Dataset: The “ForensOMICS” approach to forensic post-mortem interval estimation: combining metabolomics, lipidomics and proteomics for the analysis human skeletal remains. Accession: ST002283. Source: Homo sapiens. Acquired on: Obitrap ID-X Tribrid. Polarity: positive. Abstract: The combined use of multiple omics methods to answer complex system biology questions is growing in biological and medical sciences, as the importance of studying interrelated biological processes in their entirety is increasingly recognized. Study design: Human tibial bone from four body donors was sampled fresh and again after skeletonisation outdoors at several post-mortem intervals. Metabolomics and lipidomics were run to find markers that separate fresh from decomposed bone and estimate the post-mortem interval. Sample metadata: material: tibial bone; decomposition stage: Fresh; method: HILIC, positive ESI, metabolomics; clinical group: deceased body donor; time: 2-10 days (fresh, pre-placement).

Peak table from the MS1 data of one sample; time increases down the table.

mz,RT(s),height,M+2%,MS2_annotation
989.6744,137,1.5e6,-,
627.0998,138,2.8e6,-,
134.0628,138,1.6e6,4,C5H12NOS+
932.6357,138,8.5e5,-,
258.2782,138,7.0e6,1,
114.0908,140,4.5e6,-,C6H12NO+
953.6457,140,1.1e6,-,
126.0544,140,5.4e5,-,C6H8NO2+
680.4697,140,2.8e6,-,
641.7751,140,2.4e6,-,
695.1450,140,1.6e6,-,
656.4507,140,1.5e6,-,
671.1260,140,1.2e6,-,
975.6587,140,9.4e5,-,
130.1585,140,8.4e5,-,
998.1732,140,7.7e5,-,
710.1548,141,1.1e6,-,
671.4605,143,1.0e6,-,
230.2470,143,2.1e7,1,
200.2366,143,9.7e6,1,C13H30N+
459.4874,143,2.2e6,4,
709.8201,143,8.7e5,-,
710.4893,143,6.8e5,-,
685.8012,145,7.8e5,-,
724.4957,145,7.7e5,-,
700.4765,146,1.1e6,-,
739.1708,146,7.0e5,-,
715.1520,146,6.9e5,-,
729.8274,146,4.0e5,-,
637.4660,148,1.1e6,-,
593.4400,148,9.0e5,-,
615.9546,148,7.4e5,-,
549.4140,148,7.1e5,-,
814.0721,148,4.7e5,-,
682.4955,148,4.5e5,-,
601.9392,148,4.3e5,-,
505.3882,148,4.1e5,-,
432.2791,148,4.1e5,-,
296.1692,149,5.6e5,-,C12H26NO7+
328.1953,151,5.4e5,-,
416.2481,152,7.3e5,-,
372.2221,152,7.2e5,-,
460.2741,153,5.5e5,-,
504.3001,154,4.0e5,-,
435.1605,155,5.3e5,-,
284.1594,155,4.5e5,-,
271.1642,155,4.3e5,-,
218.0837,156,3.8e6,5,
418.1344,156,7.6e5,-,
351.2157,156,5.6e5,-,
452.1871,156,4.6e5,-,
333.2048,156,4.3e5,-,
385.3783,157,8.1e6,4,
126.0544,157,7.1e5,-,C6H8NO2+
334.2364,157,6.4e5,-,C20H32NO3+
186.1118,157,5.8e5,-,C9H16NO3+
144.9816,157,5.5e5,-,
227.1382,157,4.8e5,-,
300.2886,157,4.4e5,-,
200.2365,157,7.9e5,-,
286.1387,157,6.2e5,-,
415.2534,157,5.4e5,-,
357.3466,158,1.2e7,3,
388.2535,158,9.4e6,3,C16H38NO9+
283.1741,158,5.3e6,4,
327.2003,158,3.2e6,-,
371.2270,158,1.4e6,-,
272.2574,158,4.8e5,-,
432.2791,158,8.4e6,4,C18H42NO10+
344.2270,158,7.3e6,2,
476.3051,158,6.9e6,5,
520.3309,158,4.9e6,6,
564.3569,158,3.7e6,6,
300.2006,158,2.9e6,-,C12H26O7 [M+NH4]+
608.3831,158,2.5e6,6,
268.2625,158,7.4e5,-,
329.3150,159,2.8e7,2,
195.1220,159,1.1e7,-,
239.1480,159,8.5e6,2,
652.4091,159,1.8e6,8,
696.4354,159,1.3e6,9,
133.0854,159,1.1e6,-,
217.1039,159,9.8e5,-,
160.1690,159,9.1e5,-,C9H22NO+
177.1115,159,6.2e5,-,
285.2890,159,5.9e5,-,
139.1350,159,5.6e5,-,
261.1299,159,5.4e5,-,
437.2348,159,5.2e5,-,
408.1680,159,5.0e5,54,
213.1226,159,5.0e5,-,C10H17N2O3+
130.1585,159,4.5e6,-,
230.2470,159,8.5e5,-,
393.2091,159,8.3e5,-,
349.1826,159,8.2e5,-,
740.4613,159,7.5e5,-,
305.1560,159,7.2e5,-,
290.2679,159,7.1e5,-,C16H36NO3+
530.1821,159,7.1e5,55,
299.3046,159,7.0e5,-,
